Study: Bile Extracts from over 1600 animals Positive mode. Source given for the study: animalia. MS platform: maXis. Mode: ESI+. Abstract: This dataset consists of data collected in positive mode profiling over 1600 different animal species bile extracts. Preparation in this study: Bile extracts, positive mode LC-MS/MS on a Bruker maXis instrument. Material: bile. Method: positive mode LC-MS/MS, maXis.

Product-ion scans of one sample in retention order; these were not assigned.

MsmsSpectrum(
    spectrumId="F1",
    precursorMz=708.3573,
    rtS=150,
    mass_to_charge=np.array([345.174, 226.116, 136.077, 346.173, 198.123, 327.159, 328.148, 248.123, 508.231, 261.122, 231.098, 230.112, 227.116, 329.152, 708.350, 183.113, 213.086, 347.179, 183.094, 509.234, 310.137, 115.083, 201.125, 249.126, 173.128, 237.123, 490.225, 267.071]),
    y=np.array([999, 607, 282, 232, 191, 176, 174, 165, 117, 101, 100, 97, 87, 77, 76, 66, 55, 53, 47, 46, 42, 41, 41, 41, 39, 35, 35, 34])
)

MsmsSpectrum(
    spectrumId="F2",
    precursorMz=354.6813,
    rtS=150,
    mass_to_charge=np.array([136.076, 213.086, 237.123, 231.101, 201.125, 231.080, 120.059, 226.117, 115.087, 192.084, 197.136, 185.095, 346.168, 183.115, 173.132, 310.128, 328.164, 233.133, 353.177, 198.125, 345.175, 353.142, 119.044, 327.174, 208.068, 328.136, 161.091, 306.109]),
    y=np.array([999, 267, 257, 255, 196, 177, 137, 133, 131, 131, 125, 123, 122, 119, 118, 112, 110, 102, 102, 100, 97, 95, 90, 90, 86, 86, 80, 79])
)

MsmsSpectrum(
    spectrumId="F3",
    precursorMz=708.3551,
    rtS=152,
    mass_to_charge=np.array([345.175, 226.118, 136.074, 346.179, 508.240, 328.153, 230.110, 198.124, 327.163, 248.125, 201.124, 231.097, 261.123, 183.110, 708.345, 227.118, 201.096, 173.123, 389.188, 233.127, 209.091, 184.112, 509.236, 329.136, 213.080, 347.177, 310.145, 234.129]),
    y=np.array([999, 720, 300, 279, 191, 191, 162, 140, 140, 130, 117, 112, 87, 87, 79, 68, 48, 48, 47, 46, 42, 41, 41, 39, 38, 38, 32, 30])
)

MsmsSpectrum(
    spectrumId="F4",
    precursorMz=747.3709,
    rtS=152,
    mass_to_charge=np.array([362.170, 245.096, 747.381, 215.136, 363.185, 246.104, 265.108, 298.177, 229.119, 341.181, 267.130, 466.199, 683.333, 386.201, 279.093, 745.323, 217.100, 243.140, 338.099, 533.227, 183.119, 201.124, 273.115, 378.165, 729.346, 630.284, 483.260, 486.263]),
    y=np.array([999, 409, 286, 197, 170, 122, 116, 110, 103, 102, 93, 85, 84, 78, 74, 67, 66, 63, 61, 54, 52, 51, 51, 51, 51, 50, 50, 49])
)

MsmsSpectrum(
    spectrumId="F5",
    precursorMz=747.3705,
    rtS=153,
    mass_to_charge=np.array([362.173, 245.098, 245.075, 363.181, 265.122, 298.173, 747.364, 362.128, 215.141, 246.090, 215.118, 187.111, 273.114, 344.164, 362.067, 483.258, 364.174, 399.148, 280.150, 172.076, 215.086, 201.104, 663.982, 183.109, 476.223, 229.112, 263.113, 267.125]),
    y=np.array([999, 379, 277, 269, 259, 205, 188, 186, 105, 90, 88, 84, 81, 78, 75, 75, 72, 71, 67, 63, 63, 61, 61, 58, 57, 57, 57, 57])
)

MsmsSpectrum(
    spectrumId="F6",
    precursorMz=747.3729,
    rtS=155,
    mass_to_charge=np.array([362.175, 245.091, 363.174, 265.119, 362.111, 747.381, 215.143, 466.220, 298.177, 199.106, 363.117, 187.113, 328.075, 155.082, 183.075, 386.194, 364.157, 262.120, 427.152, 329.185, 247.078, 307.122, 127.112, 355.174, 247.107, 338.116, 499.204, 252.107]),
    y=np.array([999, 475, 198, 182, 177, 171, 133, 118, 112, 107, 104, 104, 100, 99, 90, 88, 86, 85, 84, 81, 80, 78, 75, 75, 73, 70, 70, 69])
)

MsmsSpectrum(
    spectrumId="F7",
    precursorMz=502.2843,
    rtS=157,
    mass_to_charge=np.array([157.135, 185.127, 201.087, 229.116, 201.123, 225.072, 185.100, 185.167, 186.132, 243.137, 284.195, 219.096, 318.164, 301.066, 187.115, 213.166, 219.068, 406.188, 143.114, 213.052, 239.174, 116.066, 241.079, 158.134, 215.141, 225.007, 187.091, 197.124]),
    y=np.array([999, 962, 591, 441, 376, 361, 259, 155, 146, 140, 135, 128, 127, 116, 102, 102, 89, 87, 82, 81, 80, 79, 76, 71, 68, 67, 64, 63])
)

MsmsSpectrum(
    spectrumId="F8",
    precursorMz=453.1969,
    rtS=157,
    mass_to_charge=np.array([120.081, 221.132, 259.114, 121.083, 176.107, 249.115, 187.077, 180.051, 159.077, 229.091, 278.127, 155.039, 180.069, 229.130, 255.101, 255.137, 315.123, 203.118, 256.044, 356.185, 146.051, 294.135, 334.174, 374.154, 191.115, 267.082, 171.110, 324.148]),
    y=np.array([999, 132, 123, 106, 105, 100, 87, 81, 74, 73, 72, 71, 70, 69, 69, 67, 67, 65, 64, 62, 59, 59, 59, 59, 59, 59, 58, 56])
)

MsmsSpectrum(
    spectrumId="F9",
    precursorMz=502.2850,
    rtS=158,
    mass_to_charge=np.array([185.127, 201.087, 157.132, 201.120, 229.115, 219.097, 215.143, 225.072, 301.066, 230.118, 197.130, 213.158, 185.162, 186.127, 201.051, 195.115, 194.073, 155.087, 202.087, 243.133, 353.164, 213.081, 284.192, 258.149, 342.207, 118.087, 189.122, 130.050]),
    y=np.array([999, 625, 598, 595, 410, 181, 178, 134, 127, 120, 111, 108, 104, 99, 99, 96, 87, 81, 78, 72, 70, 67, 67, 66, 65, 64, 63, 63])
)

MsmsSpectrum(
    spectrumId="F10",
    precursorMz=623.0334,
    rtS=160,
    mass_to_charge=np.array([623.031, 540.005, 477.990, 558.017, 393.969, 475.992, 455.987, 413.974, 415.969, 331.956, 541.003, 351.961, 457.982, 289.940, 269.939, 478.989, 329.955, 373.961, 353.952, 391.978, 309.952, 290.926, 559.033, 395.966, 125.990, 333.949, 287.944, 349.966]),
    y=np.array([999, 936, 400, 308, 226, 212, 204, 160, 152, 121, 101, 81, 78, 69, 57, 54, 51, 50, 49, 48, 46, 45, 44, 42, 41, 38, 37, 36])
)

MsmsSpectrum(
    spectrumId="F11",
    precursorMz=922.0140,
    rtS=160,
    mass_to_charge=np.array([922.011, 301.067, 302.076, 641.131, 279.090, 790.032, 215.132, 342.095, 298.099, 555.278, 693.317, 919.473, 129.067, 535.281, 435.070, 789.963, 168.040, 448.112, 677.938, 214.110, 513.146, 219.117, 522.162, 247.142, 502.240, 431.196, 424.156]),
    y=np.array([999, 146, 36, 32, 20, 18, 18, 16, 15, 13, 13, 13, 12, 12, 12, 12, 12, 12, 12, 11, 11, 11, 11, 10, 10, 10, 10])
)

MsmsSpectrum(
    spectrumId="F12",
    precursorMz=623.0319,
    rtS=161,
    mass_to_charge=np.array([540.006, 623.034, 477.989, 558.020, 393.971, 475.994, 455.988, 413.972, 331.953, 415.974, 541.013, 351.958, 289.946, 353.951, 457.981, 478.985, 373.966, 287.946, 290.927, 352.944, 269.939, 291.939, 395.964, 329.953, 309.951, 559.024, 311.948, 245.933]),
    y=np.array([999, 878, 404, 323, 232, 232, 183, 160, 143, 139, 107, 76, 72, 68, 68, 56, 55, 54, 50, 50, 47, 46, 45, 45, 39, 39, 37, 36])
)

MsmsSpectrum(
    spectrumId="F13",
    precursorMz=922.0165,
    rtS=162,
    mass_to_charge=np.array([922.015, 301.070, 303.046, 169.099, 790.986, 347.130, 303.073, 789.997, 247.119, 676.341, 293.122, 418.141, 277.154, 362.189, 522.287, 448.144, 457.147, 322.151, 432.143, 565.927, 577.208, 315.204, 300.992, 362.128, 169.119, 274.022, 484.217, 496.249]),
    y=np.array([999, 101, 20, 19, 19, 18, 16, 16, 15, 15, 14, 14, 14, 14, 13, 13, 12, 12, 12, 12, 12, 11, 11, 11, 11, 11, 11, 11])
)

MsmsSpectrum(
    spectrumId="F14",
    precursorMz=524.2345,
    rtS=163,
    mass_to_charge=np.array([120.081, 246.110, 159.078, 261.121, 217.094, 207.111, 121.083, 177.090, 262.126, 274.113, 319.206, 302.137, 162.093, 228.091, 120.045, 145.062, 235.116, 130.050, 327.171, 98.056, 387.158, 192.115, 301.079, 251.127, 393.156, 190.047]),
    y=np.array([999, 272, 245, 174, 170, 132, 106, 66, 53, 49, 49, 49, 47, 47, 46, 41, 40, 36, 36, 35, 35, 32, 32, 31, 31, 31])
)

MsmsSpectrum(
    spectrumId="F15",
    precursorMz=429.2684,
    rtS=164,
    mass_to_charge=np.array([229.154, 230.152, 215.140, 128.110, 171.112, 143.117, 171.080, 173.097, 153.046, 157.100, 129.100, 183.100, 175.119, 130.054, 136.072, 217.087, 194.081, 173.125, 209.098, 148.067, 157.133, 203.091, 258.143, 291.089, 330.149, 240.135, 184.053, 199.101]),
    y=np.array([999, 241, 202, 150, 139, 138, 125, 115, 113, 113, 108, 103, 100, 92, 90, 89, 88, 87, 87, 86, 85, 85, 81, 78, 78, 74, 73, 73])
)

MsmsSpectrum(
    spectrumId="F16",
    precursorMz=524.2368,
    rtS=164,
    mass_to_charge=np.array([120.080, 246.109, 159.076, 261.121, 207.110, 217.090, 330.141, 121.087, 177.085, 274.111, 160.080, 137.053, 145.063, 136.077, 256.090, 235.100, 247.117, 197.084, 507.233, 227.104, 129.101, 249.118, 155.085, 130.052, 117.064, 185.093, 121.067, 291.137]),
    y=np.array([999, 551, 286, 237, 225, 182, 127, 123, 117, 108, 95, 86, 85, 82, 78, 68, 67, 65, 59, 56, 54, 54, 52, 49, 46, 46, 45, 45])
)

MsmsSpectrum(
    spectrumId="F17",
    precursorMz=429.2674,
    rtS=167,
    mass_to_charge=np.array([229.154, 215.135, 173.130, 187.068, 287.100, 213.163, 259.130, 183.112, 181.091, 128.112, 289.127, 370.088, 155.084, 185.167, 212.093, 129.072, 187.105, 199.086, 199.103, 217.122, 242.119, 150.059, 184.076, 282.114, 139.085, 228.098, 255.079, 201.126]),
    y=np.array([999, 148, 122, 96, 95, 92, 92, 89, 88, 88, 84, 80, 77, 77, 75, 74, 74, 74, 72, 72, 72, 72, 71, 71, 70, 69, 68, 67])
)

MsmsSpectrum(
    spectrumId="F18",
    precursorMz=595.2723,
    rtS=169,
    mass_to_charge=np.array([207.111, 235.107, 189.124, 120.082, 162.091, 244.093, 173.055, 208.118, 292.124, 320.121, 407.159, 118.087, 187.067, 297.157, 159.077, 460.187, 478.192, 233.119, 144.080, 321.133, 343.162, 450.191, 216.097, 236.115, 187.110, 408.164, 205.097, 257.078]),
    y=np.array([999, 250, 200, 182, 152, 149, 118, 116, 96, 95, 91, 88, 88, 66, 62, 60, 60, 55, 52, 51, 51, 49, 47, 47, 46, 43, 42, 40])
)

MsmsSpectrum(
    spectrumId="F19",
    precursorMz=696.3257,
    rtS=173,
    mass_to_charge=np.array([320.122, 120.082, 189.087, 318.148, 508.199, 391.161, 207.112, 171.078, 244.088, 187.068, 336.160, 161.092, 561.227, 490.176, 205.098, 235.105, 407.152, 696.323, 579.247, 363.174, 297.160, 321.126, 255.165, 509.209, 248.138, 343.152, 249.104, 311.205]),
    y=np.array([999, 745, 678, 368, 350, 340, 338, 332, 297, 276, 274, 269, 265, 254, 249, 243, 233, 224, 212, 199, 194, 192, 191, 191, 183, 172, 159, 149])
)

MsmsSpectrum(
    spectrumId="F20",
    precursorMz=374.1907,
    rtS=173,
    mass_to_charge=np.array([243.089, 215.138, 197.128, 244.092, 362.167, 245.100, 357.108, 298.177, 153.103, 285.095, 176.076, 183.115, 358.112, 185.159, 273.127, 272.153, 143.123, 162.075, 185.104, 218.098, 226.100, 187.150, 198.072, 359.120, 132.103, 145.045, 201.122, 358.210]),
    y=np.array([999, 864, 237, 221, 190, 180, 174, 153, 138, 131, 129, 125, 110, 107, 106, 104, 100, 99, 99, 98, 97, 92, 92, 92, 92, 91, 89, 89])
)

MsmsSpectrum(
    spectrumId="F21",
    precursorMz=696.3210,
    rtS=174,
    mass_to_charge=np.array([320.122, 120.081, 318.145, 189.087, 244.089, 207.115, 391.162, 171.075, 255.172, 161.090, 205.097, 508.221, 189.119, 561.238, 187.072, 321.127, 227.178, 579.243, 363.165, 201.082, 490.201, 509.226, 297.149, 393.171, 343.160, 235.111, 490.179, 326.208]),
    y=np.array([999, 761, 420, 332, 319, 266, 247, 247, 242, 240, 237, 235, 221, 219, 191, 184, 183, 169, 157, 155, 150, 148, 145, 140, 138, 135, 135, 131])
)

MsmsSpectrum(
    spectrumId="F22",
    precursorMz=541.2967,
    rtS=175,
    mass_to_charge=np.array([228.099, 169.136, 197.128, 314.207, 325.154, 155.075, 394.198, 196.059, 297.153, 217.154, 129.104, 267.122, 187.106, 294.153, 195.073, 379.197, 311.167, 240.104, 255.113, 229.152, 167.078, 315.205, 525.228, 183.076, 223.115, 127.084, 139.091, 213.112]),
    y=np.array([999, 824, 639, 511, 300, 245, 218, 218, 177, 173, 161, 155, 153, 148, 143, 142, 139, 121, 118, 115, 114, 114, 113, 108, 99, 99, 98, 96])
)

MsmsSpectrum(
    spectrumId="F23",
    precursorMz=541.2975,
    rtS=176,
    mass_to_charge=np.array([169.133, 197.128, 228.097, 314.211, 325.150, 114.057, 297.156, 280.125, 195.073, 167.079, 326.142, 170.135, 311.168, 249.118, 228.049, 139.091, 428.248, 217.148, 407.188, 198.126, 221.096, 314.150, 281.134, 168.067, 201.108, 394.192, 395.196, 324.182]),
    y=np.array([999, 639, 584, 345, 255, 132, 131, 125, 107, 101, 101, 101, 96, 86, 85, 80, 77, 75, 69, 66, 65, 63, 62, 61, 61, 60, 56, 54])
)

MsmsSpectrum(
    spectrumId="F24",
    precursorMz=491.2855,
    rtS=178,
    mass_to_charge=np.array([136.076, 185.164, 213.158, 279.132, 116.070, 186.167, 159.074, 137.081, 280.140, 235.141, 229.131, 215.137, 214.163, 131.081, 185.105, 376.164, 288.096, 187.106, 221.089, 258.144, 209.091, 197.124, 211.114, 119.049, 249.095, 262.112, 201.125, 173.125]),
    y=np.array([999, 842, 589, 422, 358, 128, 115, 109, 87, 81, 63, 58, 57, 56, 54, 53, 52, 47, 47, 45, 39, 37, 37, 36, 36, 36, 35, 33])
)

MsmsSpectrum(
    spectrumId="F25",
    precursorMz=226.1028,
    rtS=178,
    mass_to_charge=np.array([112.087, 199.104, 130.050, 185.099, 181.099, 153.099, 224.100, 209.090, 115.086, 175.114, 208.108, 110.070, 155.112, 157.107, 116.075, 127.093, 197.091, 162.050, 195.123, 125.107, 154.087, 156.073, 143.075, 130.099, 193.100, 205.108, 115.036, 102.050]),
    y=np.array([999, 538, 454, 446, 418, 407, 383, 360, 272, 209, 204, 184, 174, 172, 169, 167, 157, 146, 142, 139, 139, 137, 130, 129, 124, 124, 121, 120])
)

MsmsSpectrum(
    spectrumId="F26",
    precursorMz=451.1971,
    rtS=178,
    mass_to_charge=np.array([304.158, 387.197, 258.158, 451.198, 269.119, 286.149, 209.092, 201.122, 388.192, 360.180, 251.116, 301.156, 241.130, 115.087, 199.110, 224.096, 102.047, 172.077, 129.064, 284.113, 112.087, 214.106, 286.119, 158.093, 433.182, 200.106, 301.114, 253.102]),
    y=np.array([999, 969, 450, 395, 287, 226, 223, 216, 194, 166, 161, 150, 148, 127, 118, 112, 103, 103, 101, 98, 96, 89, 88, 87, 85, 84, 84, 83])
)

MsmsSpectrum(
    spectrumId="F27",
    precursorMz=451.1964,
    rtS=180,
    mass_to_charge=np.array([387.194, 304.160, 258.155, 451.197, 269.122, 251.112, 201.126, 209.090, 286.149, 241.129, 229.154, 360.176, 227.106, 301.165, 175.120, 102.055, 388.214, 166.055, 270.130, 284.132, 112.083, 305.167, 199.102, 226.116, 229.101, 388.186, 435.185, 171.084]),
    y=np.array([999, 909, 634, 529, 422, 262, 202, 200, 200, 176, 165, 154, 152, 141, 140, 124, 120, 115, 101, 98, 95, 93, 92, 89, 85, 83, 81, 74])
)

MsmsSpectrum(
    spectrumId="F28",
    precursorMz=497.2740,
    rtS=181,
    mass_to_charge=np.array([215.139, 467.273, 467.233, 129.100, 224.105, 187.111, 242.114, 313.153, 169.134, 136.071, 216.132, 439.271, 351.167, 243.142, 439.230, 369.191, 268.141, 169.095, 357.180, 223.115, 155.081, 240.124, 197.128, 233.138, 170.134, 305.134, 225.104, 169.078]),
    y=np.array([999, 221, 155, 154, 147, 116, 110, 106, 85, 74, 73, 71, 69, 67, 67, 66, 63, 62, 61, 61, 60, 60, 58, 58, 57, 57, 56, 54])
)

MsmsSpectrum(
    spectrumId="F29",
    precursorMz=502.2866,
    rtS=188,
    mass_to_charge=np.array([185.129, 157.134, 201.086, 201.122, 229.115, 284.199, 186.131, 219.095, 185.164, 230.122, 318.170, 239.173, 202.089, 213.159, 183.078, 300.151, 202.136, 185.083, 183.110, 158.144, 258.123, 197.128, 155.082, 102.056, 313.143, 227.102, 143.121, 370.115]),
    y=np.array([999, 761, 694, 439, 375, 177, 138, 127, 99, 89, 87, 87, 74, 66, 60, 60, 60, 57, 56, 52, 52, 50, 48, 44, 44, 43, 41, 41])
)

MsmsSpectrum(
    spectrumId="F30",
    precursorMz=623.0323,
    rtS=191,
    mass_to_charge=np.array([540.006, 623.033, 477.990, 558.018, 475.992, 393.969, 455.988, 415.972, 413.974, 331.954, 541.006, 351.957, 457.985, 289.944, 333.951, 287.947, 269.937, 373.962, 478.992, 353.961, 559.022, 290.922, 291.937, 352.947, 309.952, 329.960, 395.967, 248.981]),
    y=np.array([999, 826, 385, 312, 248, 226, 212, 171, 139, 118, 116, 98, 89, 69, 56, 54, 53, 48, 46, 46, 44, 44, 43, 43, 40, 40, 38, 37])
)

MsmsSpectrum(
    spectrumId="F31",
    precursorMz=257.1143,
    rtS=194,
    mass_to_charge=np.array([196.060, 194.950, 178.045, 250.933, 176.936, 231.055, 197.065, 129.102, 205.043, 173.030, 173.127, 217.035, 249.063, 192.070, 218.149, 199.031, 147.113, 222.948, 169.059, 187.028, 207.033, 247.095, 130.090, 141.101, 235.051, 239.124, 226.121, 175.029]),
    y=np.array([999, 187, 186, 179, 172, 156, 150, 148, 145, 143, 138, 134, 124, 112, 112, 103, 100, 99, 94, 94, 92, 91, 90, 88, 88, 83, 82, 80])
)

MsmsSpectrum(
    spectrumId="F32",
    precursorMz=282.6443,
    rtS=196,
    mass_to_charge=np.array([258.156, 129.102, 269.127, 175.117, 241.125, 186.123, 112.089, 227.096, 251.113, 181.096, 270.113, 209.098, 171.078, 199.115, 237.129, 248.155, 152.072, 166.054, 113.071, 210.146, 281.138, 259.166, 169.095, 151.045, 140.079, 241.018, 110.072, 238.148]),
    y=np.array([999, 740, 693, 621, 480, 349, 348, 323, 323, 281, 278, 268, 262, 258, 257, 255, 242, 210, 204, 194, 188, 179, 175, 173, 170, 170, 168, 168])
)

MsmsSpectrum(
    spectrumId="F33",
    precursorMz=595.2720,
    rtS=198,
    mass_to_charge=np.array([207.113, 235.107, 320.125, 120.081, 407.159, 189.121, 244.093, 208.116, 162.092, 292.122, 173.056, 233.131, 187.071, 236.114, 297.153, 389.140, 159.074, 450.196, 361.153, 460.192, 478.181, 217.099, 433.142, 343.161, 226.082, 201.085, 205.095, 363.166]),
    y=np.array([999, 257, 144, 130, 116, 110, 108, 102, 82, 80, 74, 67, 62, 60, 60, 59, 58, 46, 46, 45, 40, 37, 35, 33, 33, 33, 33, 32])
)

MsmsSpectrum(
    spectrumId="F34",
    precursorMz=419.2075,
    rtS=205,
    mass_to_charge=np.array([207.114, 120.083, 129.101, 417.240, 304.158, 244.091, 226.118, 261.155, 241.131, 201.127, 244.131, 208.114, 162.093, 245.111, 198.123, 144.087, 235.106, 187.107, 197.126, 173.123, 287.132, 199.180, 175.110, 147.114, 305.165, 157.104, 194.120, 298.146]),
    y=np.array([999, 517, 412, 402, 310, 282, 239, 236, 187, 158, 156, 145, 138, 129, 113, 111, 108, 103, 101, 97, 97, 96, 95, 94, 94, 91, 91, 91])
)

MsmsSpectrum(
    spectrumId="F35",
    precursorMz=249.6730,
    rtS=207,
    mass_to_charge=np.array([175.119, 158.093, 140.077, 116.069, 129.101, 185.102, 110.072, 195.114, 199.182, 130.095, 231.085, 112.083, 141.086, 176.125, 183.119, 213.120, 179.117, 120.077, 211.148, 115.089, 138.119, 153.076, 144.071, 156.076, 182.131, 158.065, 213.074, 228.179]),
    y=np.array([999, 147, 137, 130, 118, 117, 109, 98, 97, 94, 87, 80, 64, 63, 62, 56, 48, 47, 45, 43, 43, 42, 40, 39, 38, 38, 35, 35])
)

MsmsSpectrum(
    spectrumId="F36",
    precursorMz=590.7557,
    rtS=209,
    mass_to_charge=np.array([173.129, 201.123, 120.074, 284.121, 217.083, 235.095, 274.103, 356.137, 227.104, 413.165, 199.109, 174.134, 173.057, 229.127, 259.096, 129.101, 215.143, 102.059, 244.133, 155.077, 311.140, 263.138, 202.125, 218.094, 229.151, 205.097, 243.137, 485.188]),
    y=np.array([999, 411, 259, 242, 230, 192, 190, 174, 169, 159, 148, 143, 129, 120, 113, 108, 104, 102, 96, 94, 92, 91, 88, 82, 82, 81, 78, 77])
)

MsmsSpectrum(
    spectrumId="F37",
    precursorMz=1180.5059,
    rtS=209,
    mass_to_charge=np.array([1180.516, 833.325, 776.292, 760.368, 980.403, 760.321, 981.394, 889.392, 413.169, 714.266, 542.214, 624.306, 834.310, 560.237, 585.324, 689.274, 631.318, 356.140, 284.124, 485.184, 758.304, 1061.427, 980.302, 889.230, 155.086, 648.261, 447.233, 732.386]),
    y=np.array([999, 306, 266, 233, 232, 209, 190, 189, 157, 155, 141, 140, 138, 133, 131, 118, 116, 115, 112, 106, 106, 105, 98, 95, 92, 90, 87, 86])
)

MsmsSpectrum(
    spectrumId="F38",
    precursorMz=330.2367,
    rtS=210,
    mass_to_charge=np.array([173.128, 129.100, 171.105, 185.162, 253.164, 219.133, 125.096, 153.098, 136.075, 171.136, 132.097, 116.070, 189.108, 120.077, 185.100, 151.068, 183.079, 231.182, 181.097, 201.108, 195.095, 199.116, 270.186, 152.081, 211.137, 107.085, 279.081, 286.141]),
    y=np.array([999, 541, 286, 285, 199, 190, 190, 179, 156, 146, 145, 144, 138, 134, 132, 130, 126, 116, 113, 110, 107, 103, 100, 99, 99, 97, 97, 96])
)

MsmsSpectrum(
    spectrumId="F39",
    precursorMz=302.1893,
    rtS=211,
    mass_to_charge=np.array([129.101, 143.120, 240.134, 300.191, 189.123, 110.071, 194.133, 224.159, 175.122, 132.105, 158.092, 286.138, 141.106, 186.129, 241.122, 228.132, 227.112, 185.090, 209.092, 199.104, 197.135, 226.160, 286.188, 255.105, 147.115, 226.121, 140.088, 171.101]),
    y=np.array([999, 390, 195, 174, 151, 149, 126, 114, 109, 106, 104, 104, 103, 99, 99, 97, 96, 93, 91, 89, 88, 87, 86, 85, 83, 82, 81, 81])
)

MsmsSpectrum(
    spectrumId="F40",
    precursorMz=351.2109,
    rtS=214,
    mass_to_charge=np.array([187.106, 129.102, 216.134, 311.201, 224.175, 156.078, 253.151, 171.113, 329.215, 226.118, 201.120, 268.127, 270.185, 120.078, 188.111, 226.153, 183.150, 255.149, 183.116, 240.132, 110.072, 252.174, 158.093, 173.130, 153.103, 195.112, 244.124, 181.098]),
    y=np.array([999, 574, 190, 155, 151, 137, 133, 131, 109, 107, 105, 102, 99, 86, 84, 83, 82, 81, 78, 76, 74, 74, 73, 72, 67, 67, 65, 63])
)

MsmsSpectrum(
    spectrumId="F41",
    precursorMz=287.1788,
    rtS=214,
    mass_to_charge=np.array([129.103, 244.165, 285.157, 255.145, 216.136, 147.112, 175.119, 226.150, 253.163, 210.155, 244.122, 161.089, 141.105, 130.088, 199.100, 120.082, 138.096, 212.134, 158.093, 227.145, 157.103, 201.108, 171.111, 116.069, 198.117, 215.140, 156.077, 164.077]),
    y=np.array([999, 716, 520, 289, 249, 245, 231, 215, 194, 168, 168, 160, 152, 150, 145, 143, 129, 129, 128, 128, 126, 126, 124, 121, 119, 113, 112, 112])
)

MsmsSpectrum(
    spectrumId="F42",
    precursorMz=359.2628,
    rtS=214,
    mass_to_charge=np.array([129.102, 201.123, 200.142, 183.113, 156.102, 141.100, 132.102, 183.152, 143.117, 155.121, 226.118, 200.176, 110.070, 166.090, 138.125, 120.079, 130.105, 229.118, 136.072, 244.126, 116.069, 269.123, 187.106, 210.163, 184.094, 359.260, 211.117, 181.093]),
    y=np.array([999, 895, 385, 290, 243, 219, 177, 168, 158, 138, 135, 130, 123, 120, 119, 116, 115, 112, 99, 91, 90, 90, 87, 86, 84, 83, 79, 79])
)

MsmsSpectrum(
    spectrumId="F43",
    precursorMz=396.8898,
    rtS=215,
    mass_to_charge=np.array([129.103, 185.163, 131.082, 173.128, 147.113, 159.075, 216.097, 130.087, 201.122, 186.121, 226.117, 136.076, 246.181, 230.077, 183.114, 244.130, 213.161, 120.079, 360.218, 110.070, 323.129, 175.085, 315.165, 341.148, 141.066, 345.177, 186.092, 209.090]),
    y=np.array([999, 779, 672, 469, 449, 439, 411, 338, 305, 298, 290, 279, 270, 268, 265, 261, 216, 195, 194, 185, 180, 167, 165, 162, 154, 148, 142, 138])
)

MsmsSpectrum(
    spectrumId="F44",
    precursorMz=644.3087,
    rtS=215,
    mass_to_charge=np.array([459.206, 213.087, 345.175, 328.114, 460.209, 226.118, 217.119, 185.166, 230.114, 327.164, 136.076, 185.090, 346.177, 346.127, 441.198, 427.254, 198.125, 129.103, 362.153, 157.136, 214.089, 115.087, 229.155, 231.101, 248.132, 231.060, 213.157, 459.102]),
    y=np.array([999, 333, 328, 328, 255, 229, 147, 115, 107, 90, 87, 75, 70, 66, 64, 60, 56, 54, 53, 51, 48, 48, 46, 45, 43, 42, 42, 42])
)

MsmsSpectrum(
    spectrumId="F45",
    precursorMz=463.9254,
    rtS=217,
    mass_to_charge=np.array([129.103, 185.165, 219.135, 131.082, 173.125, 159.078, 201.121, 213.160, 120.082, 187.143, 229.156, 183.112, 215.139, 347.231, 244.134, 136.076, 228.173, 216.101, 187.079, 167.119, 186.167, 231.101, 255.149, 186.127, 132.099, 141.103, 359.200, 195.114]),
    y=np.array([999, 642, 436, 397, 305, 295, 293, 248, 226, 212, 209, 203, 187, 172, 160, 158, 150, 150, 143, 132, 131, 130, 128, 126, 117, 112, 111, 110])
)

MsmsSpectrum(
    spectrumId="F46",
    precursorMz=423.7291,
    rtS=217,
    mass_to_charge=np.array([129.102, 169.135, 197.130, 216.099, 255.144, 312.161, 215.138, 329.199, 147.078, 129.068, 240.135, 175.073, 244.132, 243.135, 213.084, 207.106, 170.132, 175.116, 105.067, 195.112, 132.103, 159.112, 344.184, 353.225, 110.073, 102.057, 195.079, 212.139]),
    y=np.array([999, 986, 698, 411, 376, 354, 351, 343, 330, 295, 270, 243, 241, 236, 224, 220, 217, 206, 201, 201, 189, 188, 185, 178, 175, 169, 164, 162])
)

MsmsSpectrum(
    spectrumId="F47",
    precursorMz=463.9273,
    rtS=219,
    mass_to_charge=np.array([129.103, 185.165, 145.098, 263.137, 131.082, 219.134, 173.128, 173.092, 216.100, 201.121, 159.076, 240.130, 213.160, 347.225, 132.101, 228.171, 130.106, 183.110, 226.115, 101.071, 120.082, 323.140, 186.123, 264.140, 201.083, 369.181, 258.144, 443.257]),
    y=np.array([999, 591, 509, 465, 298, 263, 196, 188, 180, 175, 155, 141, 138, 119, 99, 98, 96, 93, 92, 89, 85, 75, 75, 73, 70, 70, 70, 68])
)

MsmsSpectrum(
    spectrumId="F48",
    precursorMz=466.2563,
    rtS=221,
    mass_to_charge=np.array([129.102, 145.097, 240.132, 173.091, 263.138, 185.167, 229.154, 131.084, 201.118, 195.113, 222.125, 201.084, 369.184, 173.116, 263.112, 241.088, 264.140, 213.163, 258.146, 215.142, 466.261, 226.111, 158.075, 244.132, 219.137, 259.097, 136.065, 129.072]),
    y=np.array([999, 951, 350, 347, 330, 316, 273, 250, 200, 199, 185, 181, 176, 172, 170, 167, 163, 162, 157, 155, 155, 153, 152, 149, 149, 143, 141, 138])
)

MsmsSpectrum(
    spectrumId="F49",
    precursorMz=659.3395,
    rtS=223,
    mass_to_charge=np.array([219.097, 201.087, 231.096, 148.061, 129.102, 249.106, 173.088, 120.066, 229.123, 229.153, 302.133, 213.087, 171.114, 215.136, 201.128, 184.066, 544.260, 146.167, 657.323, 220.100, 344.148, 462.256, 187.140, 399.214, 300.157, 318.163, 320.139, 344.174]),
    y=np.array([999, 396, 381, 341, 245, 176, 148, 138, 135, 131, 127, 122, 113, 110, 102, 92, 92, 90, 88, 79, 79, 74, 71, 68, 67, 66, 66, 66])
)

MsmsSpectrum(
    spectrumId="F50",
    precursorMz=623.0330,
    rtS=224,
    mass_to_charge=np.array([623.033, 540.006, 477.987, 558.018, 475.993, 393.967, 455.989, 413.979, 415.971, 541.009, 331.954, 457.986, 289.943, 478.987, 395.968, 351.956, 290.925, 229.157, 269.936, 312.192, 559.019, 204.975, 329.956, 125.993, 353.961]),
    y=np.array([999, 969, 382, 354, 222, 178, 167, 147, 123, 116, 103, 70, 67, 64, 61, 60, 49, 48, 47, 47, 40, 39, 38, 37, 36])
)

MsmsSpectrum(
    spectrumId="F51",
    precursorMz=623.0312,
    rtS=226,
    mass_to_charge=np.array([623.032, 540.005, 477.989, 558.017, 475.993, 393.969, 455.987, 413.975, 415.972, 331.955, 541.010, 351.959, 457.983, 289.941, 353.956, 329.958, 478.989, 290.924, 373.966, 395.965, 269.934, 311.947, 287.944, 291.935, 204.971, 352.947, 391.973]),
    y=np.array([999, 986, 401, 344, 234, 228, 215, 149, 135, 120, 107, 98, 67, 61, 54, 49, 46, 44, 43, 43, 43, 40, 38, 38, 37, 36, 35])
)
